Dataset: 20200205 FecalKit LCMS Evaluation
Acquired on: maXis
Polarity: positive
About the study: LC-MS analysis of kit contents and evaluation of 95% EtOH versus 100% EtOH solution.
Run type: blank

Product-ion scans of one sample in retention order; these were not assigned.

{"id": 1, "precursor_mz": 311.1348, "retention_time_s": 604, "productMz": [82.9136,107.9402,112.0552,123.0161,124.8953,165.0546,175.0157,181.0637,207.9661,220.0887,226.9319,237.0964,245.0203,253.1243,309.1112,309.1564,309.2049,311.1319], "relInt": [102,187,97,325,95,145,175,240,102,108,102,263,104,102,295,233,104,999]}

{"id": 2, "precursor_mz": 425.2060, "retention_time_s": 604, "productMz": [121.0359,123.0156,137.0321,181.0631,218.9012,219.0776,223.0791,235.1242,237.0958,251.1117,255.1034,256.8129,277.1309,295.1540,349.1601,385.1591,423.1928,425.2106], "relInt": [133,194,115,191,117,112,203,166,164,146,119,153,160,119,108,115,754,999]}

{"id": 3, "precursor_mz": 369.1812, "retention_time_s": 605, "productMz": [80.9170,123.0177,123.0934,137.0316,151.0181,177.0674,197.0585,203.0118,205.0704,237.1090,251.1064,295.1041,309.1676,313.1526,325.1126,367.1617,367.2153,369.1794], "relInt": [219,210,136,133,159,230,230,165,145,139,136,153,133,156,133,832,159,999]}

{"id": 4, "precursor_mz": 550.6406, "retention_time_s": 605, "productMz": [80.9159,123.0138,163.0520,276.1415,295.1428,296.3172,298.3368,299.3376,319.1785,379.1630,385.9029,411.2355,413.1414,425.2033,547.3602,548.3602,548.4333,548.6119], "relInt": [125,101,74,80,101,71,999,141,102,90,98,96,80,78,77,96,77,116]}

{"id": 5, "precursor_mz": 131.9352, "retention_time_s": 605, "productMz": [86.0699,90.8773,103.9246,121.9412,122.9387,131.9372], "relInt": [56,62,84,999,65,552]}

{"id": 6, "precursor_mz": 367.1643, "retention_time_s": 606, "productMz": [80.9158,109.0405,123.0152,125.1097,137.0703,177.0684,179.0547,193.0686,197.0605,206.9241,230.9675,237.0958,249.1379,307.1426,357.9193,365.1294,365.1846,367.1653], "relInt": [124,95,152,100,102,128,137,165,106,97,156,197,108,111,104,269,121,999]}

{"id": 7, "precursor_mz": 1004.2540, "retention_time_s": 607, "productMz": [122.0697,123.0183,225.0264,226.9442,252.8630,299.0572,347.0988,359.0198,369.9976,373.0956,391.0313,451.2507,598.3792,659.1530,897.8069,971.1752,1000.7914,1004.2596], "relInt": [167,287,163,267,294,203,167,187,191,199,207,167,167,159,199,207,167,999]}

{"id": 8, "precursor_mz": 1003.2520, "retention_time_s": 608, "productMz": [123.0159,132.9626,226.9331,245.0677,283.0436,305.0821,324.1384,331.2123,363.2127,371.0925,372.1024,435.1890,447.1140,448.1433,505.3083,545.3362,1000.4494,1003.2522], "relInt": [128,60,62,59,59,80,67,62,68,101,80,77,71,106,70,65,71,999]}

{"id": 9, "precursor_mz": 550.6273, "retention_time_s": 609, "productMz": [90.9473,205.0260,206.8760,213.0995,269.1175,291.1389,295.1120,298.3352,299.3417,323.1329,325.6776,379.1292,381.1906,512.9786,547.3691,548.3145,548.6031,550.6264], "relInt": [12,13,16,10,12,11,12,85,15,11,11,10,14,15,13,12,12,999]}

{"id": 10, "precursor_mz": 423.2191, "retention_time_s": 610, "productMz": [123.0156,153.0694,169.0281,184.8721,209.0622,216.9084,226.9255,227.0053,235.1186,237.0942,295.1376,307.1526,349.1510,357.1908,367.1565,421.2001,421.2574,421.2882], "relInt": [623,376,335,431,513,794,363,308,493,418,418,520,322,328,418,999,404,575]}

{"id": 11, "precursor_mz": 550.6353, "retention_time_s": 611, "productMz": [80.9146,102.9882,216.9020,226.9340,261.1237,263.1445,277.1284,298.3348,299.3359,303.2254,307.1425,381.1412,401.1947,411.1302,415.2367,482.2742,525.4257,548.3691], "relInt": [122,76,166,161,80,99,112,999,156,81,104,159,89,85,87,74,78,165]}

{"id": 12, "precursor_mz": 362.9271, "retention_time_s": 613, "productMz": [80.9161,90.9482,132.9647,158.9449,163.0497,164.9923,181.0209,205.0670,226.9353,247.1163,251.0328,275.1410,295.2444,303.0678,307.1462,343.1832,361.1393,361.2263], "relInt": [336,828,129,350,139,178,139,198,999,218,142,132,191,175,218,145,594,293]}

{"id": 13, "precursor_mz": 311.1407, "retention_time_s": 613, "productMz": [103.0151,119.0229,123.0146,137.0327,139.0126,159.0926,181.0655,182.0645,195.0833,226.9333,233.0628,237.0895,243.9297,245.0608,293.2805,309.1232,309.1585,309.2129], "relInt": [307,333,384,314,250,263,583,282,327,448,282,416,250,461,263,679,999,269]}

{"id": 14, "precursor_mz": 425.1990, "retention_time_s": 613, "productMz": [96.9996,177.0664,179.0476,193.0660,195.0816,207.0477,211.0781,223.0849,253.0903,289.0923,293.1246,295.1339,359.1556,365.1831,369.1513,423.1572,423.1899,423.2333], "relInt": [162,324,221,287,462,156,156,293,259,212,209,225,178,272,178,175,999,393]}

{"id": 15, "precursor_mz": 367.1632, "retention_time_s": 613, "productMz": [80.9173,151.0143,156.1247,163.0537,179.0840,191.0439,221.0605,225.0607,237.0911,250.0918,291.1202,295.1436,305.1539,309.1172,363.9966,365.1267,365.1850,367.1657], "relInt": [282,140,118,145,123,110,110,216,373,184,123,120,172,231,120,280,975,999]}

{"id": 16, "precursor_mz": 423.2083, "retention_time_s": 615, "productMz": [80.9168,90.9494,123.0163,137.0315,158.9442,163.0554,196.8497,216.9025,218.8989,226.9323,256.8833,279.1478,319.0978,354.9634,365.2214,377.2063,421.2118,421.2895], "relInt": [483,552,474,212,262,207,262,193,230,212,198,272,239,239,189,239,999,285]}

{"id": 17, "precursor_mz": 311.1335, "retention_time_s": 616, "productMz": [99.0870,107.9400,119.0363,123.0158,124.9963,181.0628,193.0663,234.9857,237.0974,245.0592,253.0976,253.1228,268.2820,277.1389,280.0783,309.1217,309.1559,311.1347], "relInt": [85,85,102,171,171,180,186,85,102,121,89,206,178,85,95,587,849,999]}

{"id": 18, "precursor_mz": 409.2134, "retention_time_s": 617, "productMz": [123.0174,179.0480,181.0669,183.0480,209.0585,237.0964,241.0514,243.9286,276.1103,277.1261,291.1422,333.1965,340.9514,343.2179,349.1923,351.1349,407.1933,409.2128], "relInt": [306,109,150,114,145,143,106,125,102,102,150,92,104,102,133,109,470,999]}

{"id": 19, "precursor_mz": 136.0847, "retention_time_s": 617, "productMz": [105.0171,120.0552,121.0622,136.0883], "relInt": [27,68,157,999]}

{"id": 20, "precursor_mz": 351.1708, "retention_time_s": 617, "productMz": [80.9174,121.0375,179.0464,181.0621,182.0612,193.0684,209.0660,216.9044,217.0280,223.0735,226.9408,251.0250,268.0501,281.1282,283.0986,291.1425,349.1788,351.1708], "relInt": [332,171,221,153,125,158,138,371,138,239,143,161,156,197,301,153,620,999]}

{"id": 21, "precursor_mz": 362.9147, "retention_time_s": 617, "productMz": [90.9470,99.0192,104.9774,133.0039,139.0457,158.9432,161.0015,196.9856,198.9792,226.9386,229.0641,234.0697,303.2968,305.1255,305.2017,361.1315,361.2166,361.2591], "relInt": [485,152,105,109,100,644,114,105,107,999,152,112,119,124,119,252,193,271]}

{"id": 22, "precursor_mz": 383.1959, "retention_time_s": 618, "productMz": [80.9168,90.9478,137.0369,177.0690,181.0667,197.0652,209.0661,237.0918,253.0922,255.0989,269.1231,317.1739,322.1722,338.3252,381.1363,381.1839,381.2837,383.1933], "relInt": [334,199,289,466,232,144,247,178,199,199,196,187,171,147,235,999,162,509]}

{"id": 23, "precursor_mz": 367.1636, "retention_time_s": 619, "productMz": [88.9673,119.0583,121.0352,123.0151,158.9483,209.0615,211.1254,222.1017,233.1049,237.0951,239.1107,241.0278,277.1353,295.1551,331.1036,365.1380,365.1775,367.1628], "relInt": [171,227,214,361,174,332,145,164,197,618,187,200,289,168,214,388,536,999]}

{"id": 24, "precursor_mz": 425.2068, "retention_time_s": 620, "productMz": [90.9474,95.0555,123.0159,137.0354,181.0667,221.0957,226.9366,251.0737,351.1636,354.9719,363.2074,365.1852,367.1765,369.1836,379.0878,423.1941,423.2555,425.2070], "relInt": [217,72,209,92,89,92,69,72,96,145,99,184,73,80,94,386,114,999]}

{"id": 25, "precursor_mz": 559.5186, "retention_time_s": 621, "productMz": [80.9208,158.9436,197.0299,226.9378,255.0997,261.0898,279.1110,299.1118,301.0904,305.1563,311.1362,315.1828,322.2931,335.1818,337.1124,557.2803,557.5364,559.5195], "relInt": [223,285,106,196,201,186,172,114,179,138,179,131,121,133,111,423,121,999]}

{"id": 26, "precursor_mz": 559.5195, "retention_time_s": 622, "productMz": [90.9503,138.0438,148.9583,160.9966,197.0618,208.8772,226.9346,235.0766,295.1404,329.1537,354.1408,393.1343,433.2505,525.2458,535.0991,557.2822,557.5209,559.5170], "relInt": [72,83,94,68,95,57,106,57,90,83,65,85,57,61,60,113,105,999]}

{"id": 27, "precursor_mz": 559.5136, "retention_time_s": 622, "productMz": [101.0425,123.0162,158.9397,163.9850,221.1046,223.8775,237.0926,289.1456,295.0994,295.1631,301.0562,326.8682,389.2032,427.2297,557.2921,557.3655,557.4501,559.5168], "relInt": [55,54,42,42,40,41,50,45,52,54,47,47,42,42,138,49,78,999]}

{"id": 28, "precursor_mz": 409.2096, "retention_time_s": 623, "productMz": [180.0513,195.0767,205.0215,209.0610,216.8979,229.0901,235.1132,237.0954,238.1098,251.0869,253.0892,277.1331,292.1443,293.1251,325.1377,407.2003,407.2251,409.2141], "relInt": [106,136,125,168,136,119,130,149,106,168,185,141,122,144,125,339,285,999]}

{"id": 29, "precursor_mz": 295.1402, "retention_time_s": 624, "productMz": [83.0550,90.9481,122.0074,123.0164,124.0638,158.9435,159.0204,175.1005,179.0447,181.0622,221.1031,226.9362,235.0789,237.0945,237.1353,293.1231,293.1595,295.1422], "relInt": [95,947,170,343,97,652,97,99,164,108,104,647,160,425,99,315,233,999]}

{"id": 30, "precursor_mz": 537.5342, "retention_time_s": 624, "productMz": [123.0159,158.9408,160.9986,179.0580,197.0617,226.9322,253.1259,267.1063,282.2654,283.2720,290.0497,295.1473,299.2985,367.1535,379.1564,411.1898,535.2274,537.5316], "relInt": [124,91,93,83,83,128,98,86,999,88,91,119,157,124,98,93,86,315]}

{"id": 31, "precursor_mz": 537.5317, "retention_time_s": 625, "productMz": [80.9152,90.9461,209.0630,216.9037,252.1150,267.0804,281.1255,281.2812,282.2666,283.2661,309.1616,471.2180,472.9510,535.2095,535.2468,535.2846,535.3797,537.5372], "relInt": [259,194,153,199,185,204,151,247,999,223,192,149,127,160,127,199,149,379]}

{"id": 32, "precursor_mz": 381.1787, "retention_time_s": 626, "productMz": [80.9177,90.9478,109.0727,121.0338,184.8742,191.0503,209.0507,223.0741,249.0947,291.1097,293.1280,310.8663,315.1219,319.2095,336.1340,379.1621,379.2015,381.1803], "relInt": [158,160,100,163,105,91,135,153,91,98,114,100,132,109,98,437,207,999]}

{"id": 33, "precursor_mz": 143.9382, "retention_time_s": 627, "productMz": [103.9281,121.9410,131.9376], "relInt": [63,999,669]}

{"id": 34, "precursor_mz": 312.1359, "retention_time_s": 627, "productMz": [80.9188,83.9858,107.9420,135.0163,137.0358,138.0759,140.0590,152.9973,153.1037,181.0640,237.0648,245.0514,253.0893,253.1196,268.2833,277.1360,310.1836,310.3036], "relInt": [623,521,999,350,657,316,504,376,333,811,367,470,418,367,555,342,495,760]}

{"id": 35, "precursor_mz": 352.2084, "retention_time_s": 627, "productMz": [80.9170,90.9493,118.9503,125.0195,149.0762,173.0352,216.9052,217.0226,218.9131,221.0691,226.9338,272.9686,277.1216,279.1089,283.1013,293.1566,323.1632,350.2467], "relInt": [447,301,203,212,225,225,999,225,393,301,225,274,217,385,230,221,274,212]}

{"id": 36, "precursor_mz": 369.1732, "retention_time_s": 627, "productMz": [80.9162,123.0128,137.0352,172.9599,179.0806,181.0661,182.0690,184.8716,209.0576,216.9081,235.1184,237.0975,253.0885,295.1437,301.0224,303.0378,367.1626,367.2000], "relInt": [273,638,528,229,282,370,290,308,286,365,330,449,277,414,304,224,999,651]}

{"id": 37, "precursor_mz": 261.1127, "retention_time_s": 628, "productMz": [90.9464,107.9364,111.0549,123.0938,133.1683,133.9584,188.0847,245.1361], "relInt": [961,629,610,610,999,758,500,666]}

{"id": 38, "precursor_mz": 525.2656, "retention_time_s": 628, "productMz": [121.0416,123.0168,125.0003,238.0935,288.1578,297.1115,317.2011,334.1685,340.9701,364.1777,427.1792,457.2540,522.5994,523.2084,523.2562,523.3163,523.5972,525.2722], "relInt": [107,87,57,61,56,76,62,58,59,74,67,86,999,75,132,91,341,202]}

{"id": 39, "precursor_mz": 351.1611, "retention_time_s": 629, "productMz": [80.9185,90.9468,123.0166,158.9435,203.0828,216.9082,223.0824,237.0931,265.0864,268.0439,281.1212,283.1066,291.1110,291.1472,315.1780,349.1500,349.1909,349.2256], "relInt": [362,438,390,450,278,613,298,263,298,247,378,306,394,358,275,454,999,330]}

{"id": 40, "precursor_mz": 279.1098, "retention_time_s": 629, "productMz": [80.9174,82.9149,90.9498,142.0539,160.0638,161.0730,191.0551,205.0620,221.1014,222.1051,222.1290,223.0834,240.2468,245.0244,277.0844,277.1279,277.1592,279.1067], "relInt": [82,68,73,68,78,135,84,68,217,89,80,64,96,71,80,96,68,999]}

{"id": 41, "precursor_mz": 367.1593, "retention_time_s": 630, "productMz": [123.0179,137.0341,138.0331,156.0701,158.9542,177.0689,181.0648,207.0093,247.1205,277.1235,283.1037,289.1378,295.1369,311.1331,365.1459,365.1773,365.2249,367.1643], "relInt": [302,174,85,76,85,219,163,101,76,76,78,74,127,109,206,333,168,999]}

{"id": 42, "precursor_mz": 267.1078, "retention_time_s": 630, "productMz": [81.0420,82.9145,90.9407,97.0728,113.0330,114.1001,169.0258,191.0457,193.0645,195.0450,195.1688,196.0862,198.8839,207.1198,209.0588,211.0019,230.0688,267.1080], "relInt": [37,56,59,74,73,64,136,51,115,62,54,64,48,45,186,47,48,999]}

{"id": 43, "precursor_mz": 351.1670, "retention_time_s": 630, "productMz": [90.9500,122.9798,123.0175,163.0537,166.0412,181.0669,187.0589,205.1007,216.9038,221.0919,223.0809,226.9340,234.0701,237.1037,295.1406,349.1527,349.1851,351.1665], "relInt": [275,108,179,118,128,160,108,133,321,137,147,204,194,110,191,530,245,999]}
